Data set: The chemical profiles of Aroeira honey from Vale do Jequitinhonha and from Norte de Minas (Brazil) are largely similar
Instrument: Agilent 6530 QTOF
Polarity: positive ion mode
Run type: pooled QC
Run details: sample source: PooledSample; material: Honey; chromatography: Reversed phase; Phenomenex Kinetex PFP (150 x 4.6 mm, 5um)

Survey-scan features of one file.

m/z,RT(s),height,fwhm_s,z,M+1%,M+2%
419.316,244,1.1e3,35,-,-,-
140.957,245,2.5e3,11,-,-,-
149.062,245,1.4e3,3,-,-,-
407.116,245,1.6e3,8,-,-,-
128.070,245,1.2e3,10,-,-,-
129.057,246,1.2e3,3,-,-,-
158.997,246,1.1e3,13,-,-,-
141.961,247,1.1e3,3,-,-,-
114.066,247,1.6e3,5,-,-,-
236.151,248,1.4e3,11,-,-,-
316.998,248,1.3e3,5,-,-,-
122.968,248,2.0e3,16,-,-,-
217.002,248,1.1e3,6,-,-,-
113.034,249,3.6e3,6,-,-,-
121.029,249,2.4e3,12,-,-,-
127.071,249,1.1e3,9,-,-,-
315.158,250,2.1e3,10,-,-,-
124.040,251,1.3e3,11,-,-,-
943.989,251,1.2e3,11,-,-,-
129.053,252,1.0e3,6,-,-,-
156.981,252,3.7e3,9,-,-,-
353.300,252,1.1e3,6,-,-,-
238.982,253,1.0e3,5,-,-,-
188.999,253,1.2e3,7,-,-,-
337.044,253,1.2e3,9,-,-,-
138.964,254,3.0e3,69,-,-,-
269.107,255,2.3e3,10,-,-,-
142.993,255,1.0e3,8,-,-,-
107.068,255,1.0e3,6,-,-,-
152.979,256,1.7e3,25,-,-,-
104.009,256,1.3e3,12,-,-,-
122.097,256,2.0e3,11,-,-,-
180.973,257,1.2e3,3,-,-,-
106.973,258,1.1e3,7,-,-,-
244.941,259,2.0e3,76,-,-,-
111.045,259,1.2e3,21,-,-,-
122.963,261,1.0e3,5,-,-,-
126.949,262,1.1e3,14,-,-,-
115.039,262,1.1e3,20,-,-,-
273.095,262,2.2e3,21,-,-,-
